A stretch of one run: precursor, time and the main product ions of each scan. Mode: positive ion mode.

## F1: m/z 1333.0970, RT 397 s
110.0745|0.334,
120.0827|0.943,
129.0685|0.243,
129.1045|0.977,
132.1042|0.409,
136.0778|1.000,
143.1199|0.322,
167.0822|0.282,
183.1506|0.244,
189.1256|0.432,
219.1164|0.245,
231.1005|0.235,
240.0997|0.276,
244.0930|0.270,
249.1605|0.298,
284.1299|0.560,
397.2136|0.280,
685.1188|0.283

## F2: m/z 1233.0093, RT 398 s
102.0561|0.246,
110.0723|0.276,
120.0830|1.000,
129.1040|0.770,
136.0784|0.667,
169.0977|0.340,
189.1252|0.380,
226.1597|0.259,
284.1285|0.577,
347.1752|0.259,
369.2202|0.248,
631.8337|0.300,
649.6024|0.218,
655.3401|0.219,
656.5985|0.307,
684.8724|0.289,
685.1221|0.217,
713.6481|0.214

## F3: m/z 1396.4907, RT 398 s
110.0710|0.235,
120.0828|1.000,
129.1039|0.489,
136.0780|0.734,
141.1041|0.357,
189.1263|0.465,
211.1472|0.184,
219.1153|0.212,
239.1200|0.184,
240.1023|0.213,
266.1633|0.180,
284.1281|0.563,
656.3467|0.230,
684.6216|0.254,
684.8727|0.337,
912.5060|0.207,
913.4979|0.188,
974.2007|0.249

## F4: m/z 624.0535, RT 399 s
269.9449|0.010,
289.9499|0.010,
331.9643|0.026,
351.9704|0.015,
393.9824|0.034,
413.9889|0.022,
415.9866|0.019,
456.0011|0.027,
476.0077|0.036,
478.0033|0.070,
540.0230|0.126,
541.0255|0.021,
558.0343|0.048,
622.0502|1.000,
624.0522|0.020

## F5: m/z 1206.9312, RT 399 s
110.0755|0.323,
120.0848|1.000,
129.1055|0.969,
136.0799|0.521,
140.0757|0.193,
141.1058|0.263,
143.1232|0.184,
159.0973|0.200,
189.1284|0.410,
212.1543|0.185,
226.1257|0.205,
258.1194|0.247,
284.1328|0.546,
324.1404|0.235,
553.2884|0.206,
685.6437|0.192,
875.1434|0.198,
912.5179|0.195

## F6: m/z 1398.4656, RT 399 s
120.0846|0.775,
129.1072|0.407,
132.1049|0.286,
136.0798|0.707,
157.1396|0.390,
187.0579|0.279,
189.1296|0.489,
219.1167|0.468,
284.1321|1.000,
369.2229|0.316,
397.2201|0.365,
730.9194|0.286,
731.1690|0.583,
912.5137|0.297,
913.5107|0.311,
974.2245|0.490,
974.5648|0.439,
1089.9417|0.260

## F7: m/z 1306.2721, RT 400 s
110.0751|0.250,
120.0837|0.839,
129.1057|1.000,
136.0799|0.646,
157.1377|0.274,
159.0979|0.298,
169.1032|0.304,
189.1319|0.307,
201.1293|0.250,
226.1229|0.252,
244.1015|0.260,
284.1308|0.648,
500.2501|0.280,
631.8368|0.253,
656.3542|0.258,
730.6570|0.252,
730.9278|0.256,
913.5112|0.248

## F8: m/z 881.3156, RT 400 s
102.0592|0.234,
120.0862|1.000,
121.0890|0.187,
129.1075|0.854,
136.0813|0.306,
159.0983|0.221,
173.1356|0.165,
187.0806|0.270,
187.1523|0.184,
201.1323|0.180,
213.0935|0.192,
215.1470|0.193,
216.1069|0.344,
237.1442|0.173,
716.4732|0.199,
716.9750|0.209,
823.5450|0.199,
824.0463|0.200

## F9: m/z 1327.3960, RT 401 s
110.0766|0.346,
120.0854|0.938,
129.1068|0.448,
132.1063|0.284,
136.0809|1.000,
169.1030|0.357,
171.1193|0.299,
183.1575|0.367,
189.1300|0.462,
200.1123|0.451,
226.1656|0.315,
240.1082|0.311,
284.1367|0.804,
347.1855|0.339,
656.3777|0.381,
685.1424|0.285,
730.9208|0.343,
731.1694|0.319

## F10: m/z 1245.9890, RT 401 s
110.0749|0.176,
120.0861|0.513,
129.1071|0.499,
132.1059|0.120,
136.0813|0.147,
167.0858|0.128,
169.0873|0.305,
189.1320|0.137,
197.0826|1.000,
217.0894|0.135,
240.1061|0.137,
251.1321|0.168,
279.1295|0.185,
284.1353|0.249,
392.2163|0.167,
684.8857|0.130,
730.6680|0.115,
731.1740|0.119

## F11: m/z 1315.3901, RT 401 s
110.0776|0.237,
120.0863|0.901,
129.0702|0.347,
129.1079|0.812,
136.0809|0.519,
159.0974|0.244,
169.1035|0.244,
169.1400|0.240,
171.1188|0.275,
185.1031|0.284,
189.1327|0.446,
213.0961|0.225,
284.1353|1.000,
369.2264|0.241,
656.8740|0.307,
684.6477|0.221,
684.8967|0.300,
913.1971|0.244

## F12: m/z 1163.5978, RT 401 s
102.0576|0.255,
110.0753|0.665,
119.0531|0.303,
120.0858|0.828,
129.1072|1.000,
136.0813|0.715,
143.1223|0.250,
183.1563|0.258,
185.1355|0.254,
185.1727|0.712,
189.1315|0.259,
213.1700|0.338,
226.1302|0.223,
249.1336|0.257,
284.1374|0.591,
397.2262|0.259,
654.3788|0.265,
767.4778|0.215

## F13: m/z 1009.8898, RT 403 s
110.0753|1.000,
120.0846|0.824,
129.1066|0.652,
136.0813|0.287,
169.1039|0.172,
173.1344|0.165,
185.1724|0.477,
187.1505|0.190,
209.1086|0.219,
212.1107|0.217,
213.1669|0.341,
216.1065|0.204,
251.1600|0.185,
259.1144|0.173,
298.1517|0.168,
654.3774|0.211,
716.9642|0.165,
767.4666|0.173

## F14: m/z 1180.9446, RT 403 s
104.0562|0.306,
110.0762|0.405,
120.0853|1.000,
129.1068|0.766,
136.0812|0.387,
169.1011|0.245,
189.1281|0.523,
191.1237|0.229,
200.1446|0.259,
201.1311|0.245,
226.1267|0.236,
226.1652|0.312,
284.1340|0.382,
397.2231|0.235,
563.3077|0.245,
632.0981|0.322,
654.8594|0.238,
656.8685|0.233

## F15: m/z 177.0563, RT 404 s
93.0346|0.112,
93.9931|0.029,
94.0413|0.032,
94.9010|0.050,
97.9932|0.025,
108.9591|0.028,
117.9409|0.052,
121.0304|0.493,
122.0322|0.076,
135.9430|0.032,
148.9333|0.031,
149.0246|1.000,
150.0293|0.221,
151.0318|0.027,
151.0513|0.073,
153.9600|0.037,
169.0579|0.026,
170.9162|0.030

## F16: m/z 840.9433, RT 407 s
110.0732|0.942,
120.0831|0.767,
129.1042|1.000,
136.0786|0.526,
141.1053|0.277,
159.0944|0.297,
166.0633|0.227,
169.1005|0.233,
185.0958|0.233,
185.1682|0.218,
186.1287|0.224,
201.1253|0.214,
209.1073|0.326,
213.0920|0.198,
237.1375|0.362,
251.1559|0.175,
284.1296|0.213,
319.1492|0.191

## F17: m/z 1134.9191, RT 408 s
110.0732|0.716,
120.0833|0.925,
129.1054|0.871,
136.0797|0.673,
156.0797|0.502,
159.0861|0.296,
186.1281|0.263,
197.0776|0.353,
213.0914|0.460,
237.1387|1.000,
284.1276|0.776,
286.1440|0.272,
319.1424|0.345,
350.2248|0.361,
380.2035|0.292,
451.2715|0.397,
584.3054|0.258,
656.5940|0.319

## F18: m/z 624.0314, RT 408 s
289.9429|0.014,
331.9521|0.018,
351.9558|0.016,
373.9626|0.010,
393.9689|0.032,
413.9773|0.021,
415.9697|0.021,
455.9865|0.030,
475.9930|0.031,
477.9875|0.053,
540.0043|0.125,
541.0072|0.016,
558.0165|0.042,
622.0282|1.000,
624.0330|0.023

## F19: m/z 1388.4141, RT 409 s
110.0707|0.479,
112.0523|0.310,
120.0814|1.000,
129.1024|0.622,
136.0745|0.585,
152.0554|0.243,
183.0742|0.306,
189.1210|0.297,
197.0748|0.252,
226.1188|0.293,
266.1587|0.263,
284.1231|0.546,
649.3290|0.358,
684.8665|0.268,
685.3532|0.268,
730.6322|0.264,
730.8815|0.374,
1375.7434|0.247

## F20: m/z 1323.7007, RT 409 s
110.0719|0.381,
120.0803|1.000,
129.1019|0.895,
132.1011|0.266,
136.0752|0.538,
185.0861|0.232,
189.1245|0.242,
201.1201|0.262,
203.0972|0.260,
204.0878|0.308,
219.1091|0.393,
237.1311|0.302,
258.1087|0.292,
284.1214|0.583,
324.1245|0.295,
631.5814|0.234,
730.8917|0.336,
912.8081|0.323

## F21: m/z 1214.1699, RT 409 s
91.0549|0.226,
110.0717|0.471,
120.0796|1.000,
129.1015|0.781,
136.0753|0.562,
138.0570|0.231,
152.0527|0.239,
167.0811|0.241,
187.0571|0.263,
189.1237|0.530,
191.1149|0.283,
226.1169|0.230,
226.1505|0.285,
284.1234|0.689,
397.2079|0.258,
581.2913|0.253,
655.3243|0.238,
974.1780|0.255

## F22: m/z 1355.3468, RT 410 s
110.0714|0.409,
120.0802|0.750,
129.1026|1.000,
136.0748|0.496,
138.0548|0.707,
185.1662|0.402,
189.1251|0.465,
201.1227|0.502,
204.0839|0.409,
219.1139|0.441,
249.1208|0.488,
284.1225|0.718,
649.8432|0.520,
684.8840|0.413,
730.8904|0.502,
912.4794|0.396,
912.8208|0.400,
974.1908|0.390

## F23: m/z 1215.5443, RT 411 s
110.0708|0.220,
120.0807|0.898,
129.1018|1.000,
136.0741|0.674,
138.0570|0.408,
143.1156|0.315,
169.0979|0.221,
173.1306|0.212,
183.1099|0.226,
191.1154|0.253,
226.1177|0.226,
226.1546|0.237,
284.1226|0.324,
369.2090|0.280,
397.2053|0.240,
632.0729|0.255,
656.5937|0.234,
656.8437|0.209

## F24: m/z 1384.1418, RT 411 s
110.0701|0.469,
120.0811|0.854,
129.1019|0.678,
136.0758|1.000,
138.0544|0.354,
152.0565|0.393,
186.0739|0.300,
189.1204|0.427,
197.0721|0.511,
204.0876|0.401,
219.1116|0.358,
284.1222|0.478,
324.1255|0.244,
649.5854|0.276,
685.1042|0.247,
730.8975|0.366,
731.1275|0.322,
1316.5635|0.271

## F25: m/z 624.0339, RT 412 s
289.9422|0.013,
331.9531|0.022,
351.9588|0.016,
393.9689|0.027,
413.9764|0.019,
415.9722|0.023,
455.9857|0.034,
457.9828|0.011,
475.9932|0.035,
477.9893|0.049,
540.0051|0.129,
541.0093|0.017,
558.0160|0.037,
622.0294|1.000,
624.0329|0.021

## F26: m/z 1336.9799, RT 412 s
110.0717|0.426,
120.0800|0.660,
129.1019|0.691,
132.1008|0.413,
136.0754|0.899,
138.0555|0.406,
143.1192|0.282,
183.1474|0.290,
185.0916|0.312,
189.1220|0.484,
226.1194|0.393,
284.1232|1.000,
397.2114|0.394,
684.8665|0.322,
685.1072|0.529,
874.8080|0.295,
875.1201|0.447,
912.8210|0.355

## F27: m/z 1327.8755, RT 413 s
110.0732|0.438,
120.0805|1.000,
129.1011|0.683,
132.1021|0.234,
136.0755|0.498,
187.0737|0.239,
189.1235|0.225,
203.0999|0.319,
226.1198|0.277,
226.1530|0.305,
247.1048|0.310,
284.1261|0.424,
447.1971|0.243,
645.3201|0.286,
649.5908|0.274,
684.6090|0.305,
730.6391|0.231,
1318.6277|0.290

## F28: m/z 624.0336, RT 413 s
269.9357|0.013,
274.9315|0.011,
291.9368|0.011,
311.9449|0.011,
331.9533|0.021,
351.9582|0.016,
393.9703|0.036,
413.9745|0.027,
415.9709|0.027,
455.9872|0.030,
457.9803|0.011,
475.9920|0.032,
477.9890|0.054,
540.0054|0.137,
541.0079|0.024,
558.0156|0.044,
622.0296|1.000,
624.0326|0.027

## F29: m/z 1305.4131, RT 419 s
120.0805|0.670,
129.1014|0.372,
132.0999|0.261,
136.0762|1.000,
159.0864|0.254,
169.0961|0.240,
189.1220|0.341,
204.0849|0.307,
216.0934|0.240,
226.1179|0.274,
231.0974|0.215,
231.1179|0.193,
284.1218|0.739,
290.1458|0.254,
360.1574|0.220,
581.2864|0.279,
632.0912|0.254,
785.9421|0.230

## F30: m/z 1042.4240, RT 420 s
120.0796|1.000,
129.1020|0.785,
136.0755|0.545,
159.0884|0.335,
201.0856|0.374,
217.1324|0.304,
229.0840|0.564,
231.0948|0.336,
235.1043|0.315,
244.0922|0.988,
246.1068|0.296,
249.1204|0.290,
278.1102|0.318,
293.1118|0.461,
357.1360|0.709,
357.1736|0.523,
358.1778|0.390,
470.2285|0.308

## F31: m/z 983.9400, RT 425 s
104.0522|0.217,
110.0716|0.227,
120.0803|0.869,
129.1021|1.000,
130.0624|0.252,
132.0796|0.222,
136.0762|0.898,
159.0900|0.801,
169.1313|0.279,
185.1276|0.280,
185.1616|0.285,
195.1132|0.234,
198.1228|0.259,
201.1219|0.271,
213.0859|0.278,
227.1012|0.293,
284.1228|0.318,
285.1537|0.226

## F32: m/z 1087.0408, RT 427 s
110.0713|0.320,
120.0817|0.820,
129.1020|1.000,
136.0759|0.612,
138.0554|0.293,
159.0899|0.305,
173.1224|0.258,
204.0874|0.278,
211.1474|0.208,
212.1026|0.368,
217.0794|0.213,
225.1139|0.237,
228.1299|0.275,
259.1037|0.230,
284.1086|0.202,
301.1297|0.220,
311.1639|0.213,
469.2346|0.232

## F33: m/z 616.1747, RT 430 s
103.0598|0.039,
120.0801|0.045,
192.1183|0.028,
307.1530|0.034,
400.1867|0.030,
413.9734|0.030,
416.8553|0.035,
458.2537|0.036,
477.9902|0.034,
498.1506|0.086,
540.0068|0.039,
543.1501|0.042,
555.1677|0.042,
557.1630|0.543,
558.1617|0.168,
559.1693|0.074,
614.1809|0.079,
616.1754|1.000

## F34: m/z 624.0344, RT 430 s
331.9521|0.022,
351.9586|0.013,
353.9540|0.010,
393.9704|0.032,
413.9751|0.024,
415.9715|0.014,
455.9868|0.033,
475.9932|0.028,
477.9882|0.052,
540.0056|0.114,
541.0079|0.024,
558.0150|0.038,
622.0293|1.000,
624.0332|0.024

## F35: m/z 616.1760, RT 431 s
120.0775|0.015,
193.1336|0.009,
221.0365|0.010,
429.8118|0.013,
498.1492|0.052,
499.1507|0.010,
543.1522|0.013,
548.6690|0.010,
555.1606|0.030,
556.1690|0.014,
557.1628|0.431,
557.2469|0.023,
558.1655|0.176,
558.2406|0.021,
559.1633|0.040,
602.1694|0.014,
614.1771|0.063,
616.1760|1.000

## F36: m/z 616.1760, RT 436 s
484.1407|0.006,
498.1497|0.043,
499.1501|0.014,
543.1458|0.011,
544.1540|0.008,
555.1660|0.033,
556.1685|0.015,
557.1624|0.448,
558.1658|0.136,
559.1664|0.036,
560.1680|0.006,
598.1652|0.007,
601.1552|0.008,
614.1795|0.068,
616.1757|1.000

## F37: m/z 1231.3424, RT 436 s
110.0721|0.138,
120.0803|0.255,
129.1005|0.222,
136.0761|0.133,
138.0550|0.157,
159.0873|0.121,
203.1011|0.106,
212.1052|0.104,
216.1072|0.112,
560.1544|0.104,
571.1821|0.273,
615.1682|1.000,
616.1717|0.578,
617.1707|0.190,
618.1844|0.167,
622.0217|0.128,
684.6467|0.120,
1231.3407|0.308

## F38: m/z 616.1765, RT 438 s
498.1498|0.029,
499.1527|0.011,
543.1438|0.013,
544.1556|0.007,
555.1678|0.033,
556.1697|0.012,
557.1639|0.488,
558.1658|0.154,
559.1684|0.036,
598.1658|0.006,
601.1504|0.006,
614.1810|0.065,
616.1772|1.000

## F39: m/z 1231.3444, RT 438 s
120.0814|0.092,
129.1021|0.180,
136.0739|0.069,
191.1156|0.066,
216.1025|0.056,
284.1248|0.062,
295.1492|0.059,
366.1338|0.117,
498.1516|0.060,
561.1523|0.064,
571.1782|0.218,
572.1820|0.143,
597.1585|0.093,
613.1675|0.075,
615.1666|1.000,
616.1720|0.602,
617.1752|0.137,
1231.3457|0.431

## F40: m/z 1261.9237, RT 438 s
120.0804|0.308,
129.1015|0.419,
136.0759|0.361,
204.1332|0.729,
314.1159|0.506,
326.1698|0.742,
454.2288|0.486,
525.2648|0.334,
616.1771|0.427,
631.3397|0.360,
741.3215|0.451,
794.4034|1.000,
795.4059|0.403,
907.4872|0.633,
908.4880|0.345,
1020.5691|0.469,
1021.5724|0.312,
1091.6079|0.480

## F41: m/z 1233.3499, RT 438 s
110.0717|0.090,
120.0802|0.101,
129.1027|0.084,
136.0738|0.096,
201.1208|0.082,
226.1569|0.081,
284.1224|0.086,
571.1769|0.199,
572.1816|0.108,
573.1862|0.066,
615.1667|1.000,
616.1732|0.647,
617.1760|0.297,
684.6111|0.070,
713.1227|0.060,
1230.3757|0.097,
1231.3539|0.360,
1233.3557|0.137

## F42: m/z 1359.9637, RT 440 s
120.0792|0.293,
129.1008|0.247,
136.0742|0.373,
169.0786|0.255,
197.0732|1.000,
198.0783|0.151,
204.0900|0.142,
249.1239|0.197,
284.1214|0.192,
298.0968|0.148,
326.1669|0.266,
469.1819|0.140,
526.2860|0.141,
616.1718|0.898,
617.1795|0.452,
618.1871|0.144,
649.3334|0.145,
903.4796|0.158

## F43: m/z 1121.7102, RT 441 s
120.0807|0.678,
129.1024|0.380,
136.0758|0.750,
183.1488|0.508,
204.1336|0.545,
217.0645|0.324,
244.0921|0.476,
314.1159|0.505,
315.1278|0.453,
326.1715|1.000,
454.2288|0.460,
525.2647|0.392,
631.3395|0.436,
794.4028|0.692,
795.4078|0.317,
907.4862|0.701,
1020.5719|0.491,
1091.6082|0.424

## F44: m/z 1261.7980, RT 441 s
120.0807|0.324,
129.1026|0.344,
136.0753|0.342,
204.1340|0.638,
314.1160|0.567,
315.1274|0.390,
326.1699|1.000,
454.2285|0.677,
525.2647|0.350,
616.1759|0.340,
631.3403|0.474,
741.3231|0.523,
794.4032|0.827,
795.4060|0.353,
907.4854|0.579,
1020.5709|0.580,
1021.5720|0.330,
1091.6060|0.455

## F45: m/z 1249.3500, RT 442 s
103.0557|0.171,
110.0712|0.263,
120.0811|0.270,
129.1035|0.560,
136.0749|0.344,
167.0805|0.229,
284.1219|0.210,
571.1821|0.184,
615.1677|0.786,
616.1722|1.000,
617.1793|0.373,
656.6107|0.214,
677.8783|0.162,
984.0975|0.165,
997.9583|0.166,
1231.3494|0.470,
1232.3530|0.507,
1233.3375|0.180

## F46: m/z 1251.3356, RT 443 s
110.0698|0.293,
120.0794|0.260,
136.0741|0.190,
169.1358|0.251,
186.0799|0.209,
204.0872|0.238,
212.1039|0.193,
214.1198|0.168,
226.1207|0.274,
284.1216|0.188,
615.1689|0.484,
616.1727|1.000,
617.1736|0.406,
618.1849|0.164,
684.8605|0.198,
1231.3517|0.285,
1232.3413|0.293,
1233.3579|0.215

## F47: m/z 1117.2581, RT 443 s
120.0814|0.518,
129.1023|0.372,
136.0758|0.744,
183.1483|0.371,
204.1320|0.404,
217.0636|0.323,
244.0931|0.405,
314.1161|0.554,
315.1270|0.853,
326.1704|1.000,
454.2308|0.425,
525.2655|0.341,
631.3395|0.397,
794.4019|0.704,
907.4837|0.529,
1020.5724|0.380,
1021.5755|0.321,
1091.6116|0.391

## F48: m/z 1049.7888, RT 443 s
101.0717|0.445,
110.0717|0.486,
120.0789|0.585,
129.1023|1.000,
136.0749|0.358,
169.0962|0.216,
171.1129|0.323,
172.1114|0.234,
183.1484|0.213,
187.1072|0.255,
200.1029|0.283,
215.0866|0.225,
240.1328|0.222,
257.1540|0.226,
328.1626|0.251,
441.2327|0.286,
616.1763|0.624,
617.1742|0.431

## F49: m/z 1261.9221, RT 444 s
120.0801|0.472,
129.1017|0.418,
136.0753|0.533,
183.1483|0.425,
204.1333|0.780,
314.1160|0.689,
315.1277|0.505,
326.1698|1.000,
454.2285|0.645,
616.1747|0.436,
631.3401|0.534,
741.3220|0.554,
794.4016|0.939,
795.4069|0.406,
907.4868|0.624,
908.4899|0.423,
1020.5705|0.555,
1091.6099|0.454

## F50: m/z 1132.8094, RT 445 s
120.0823|0.819,
129.1017|0.610,
136.0755|0.626,
183.1493|0.656,
204.1337|0.647,
211.1431|0.524,
242.1470|0.362,
244.0918|0.357,
314.1119|0.530,
315.1288|0.483,
326.1701|0.753,
454.2308|0.392,
616.1736|1.000,
617.1794|0.369,
628.2742|0.369,
794.4020|0.721,
907.4818|0.444,
908.4911|0.432

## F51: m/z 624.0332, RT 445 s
289.9446|0.010,
331.9524|0.015,
351.9599|0.011,
393.9701|0.027,
413.9777|0.015,
415.9726|0.020,
455.9854|0.022,
475.9933|0.025,
477.9898|0.050,
540.0052|0.125,
541.0069|0.014,
558.0142|0.033,
622.0291|1.000,
624.0325|0.023

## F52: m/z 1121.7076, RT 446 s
120.0805|0.860,
129.1019|0.711,
136.0758|0.909,
183.1491|0.648,
204.1344|0.483,
211.1434|0.354,
217.0634|0.331,
244.0924|0.496,
314.1168|0.663,
315.1274|0.525,
326.1699|1.000,
428.2118|0.305,
454.2287|0.507,
631.3392|0.406,
794.4004|0.707,
907.4860|0.567,
1020.5669|0.458,
1091.6047|0.401

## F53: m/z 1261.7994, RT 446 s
120.0805|0.472,
129.1018|0.355,
136.0753|0.296,
204.1333|0.641,
314.1159|0.504,
315.1273|0.389,
326.1706|1.000,
388.2535|0.289,
454.2278|0.662,
525.2646|0.384,
616.1755|0.288,
631.3391|0.390,
741.3191|0.388,
794.4033|0.542,
907.4891|0.437,
1020.5723|0.494,
1021.5749|0.274,
1091.6082|0.346

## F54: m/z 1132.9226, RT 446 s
120.0807|1.000,
129.1012|0.775,
136.0759|0.412,
183.1464|0.271,
197.0757|0.375,
200.1022|0.252,
242.1494|0.352,
244.0912|0.397,
314.1159|0.522,
315.1280|0.463,
317.2166|0.263,
326.1727|0.765,
327.1724|0.307,
392.2061|0.247,
616.1736|0.632,
794.3987|0.365,
907.4879|0.313,
1091.6160|0.371

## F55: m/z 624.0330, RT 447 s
269.9375|0.012,
289.9422|0.011,
290.9268|0.013,
331.9520|0.018,
351.9584|0.016,
393.9699|0.033,
413.9756|0.026,
415.9733|0.020,
455.9855|0.036,
475.9917|0.029,
477.9878|0.067,
540.0054|0.135,
541.0065|0.021,
558.0164|0.050,
622.0291|1.000,
624.0332|0.031

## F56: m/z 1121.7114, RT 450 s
120.0796|1.000,
129.1008|0.647,
136.0752|0.590,
183.1484|0.557,
204.1342|0.443,
221.1283|0.310,
242.1503|0.334,
244.0911|0.410,
314.1153|0.656,
315.1280|0.623,
326.1685|0.896,
428.2100|0.300,
429.1779|0.359,
454.2293|0.799,
631.3406|0.318,
794.4036|0.566,
907.4849|0.362,
1020.5680|0.378

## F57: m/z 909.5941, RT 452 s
110.0716|0.372,
120.0807|0.999,
129.1017|0.708,
136.0751|1.000,
159.0902|0.452,
169.0973|0.179,
173.1277|0.246,
183.1496|0.192,
197.1288|0.201,
201.1230|0.247,
202.0801|0.187,
207.1154|0.207,
216.1361|0.179,
239.1138|0.203,
240.1351|0.229,
273.0703|0.189,
341.2164|0.183,
430.1429|0.226

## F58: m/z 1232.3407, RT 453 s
110.0715|0.575,
120.0793|0.793,
129.1025|0.544,
136.0760|0.751,
159.0952|0.378,
168.0645|0.334,
173.1294|0.827,
204.0853|0.415,
259.0930|0.319,
340.1432|0.448,
466.2208|0.319,
546.2661|0.332,
615.1662|0.788,
616.1738|1.000,
617.1757|0.383,
684.8738|0.350,
685.1030|0.363,
842.4492|0.321

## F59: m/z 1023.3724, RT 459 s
104.0520|0.252,
110.0715|0.466,
119.0489|0.331,
120.0806|1.000,
129.1012|0.817,
136.0753|0.663,
141.1017|0.313,
159.0941|0.621,
185.1268|0.327,
199.0722|0.264,
201.1246|0.339,
204.0875|0.248,
226.1178|0.242,
229.0952|0.236,
229.1180|0.250,
284.1938|0.303,
617.1711|0.236,
801.1693|0.266

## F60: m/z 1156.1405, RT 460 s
120.0802|1.000,
129.1018|0.759,
160.0776|0.396,
205.0972|0.443,
215.0856|0.408,
215.1378|0.296,
217.0809|0.294,
219.1472|0.305,
231.0958|0.539,
233.0944|0.389,
235.1058|0.281,
247.1435|0.385,
320.1087|0.342,
344.1269|0.768,
362.1367|0.845,
364.1460|0.304,
475.2238|0.483,
586.2590|0.323

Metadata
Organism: Homo sapiens
MS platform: maXis
Run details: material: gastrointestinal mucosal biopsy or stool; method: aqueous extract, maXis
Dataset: Human dataset
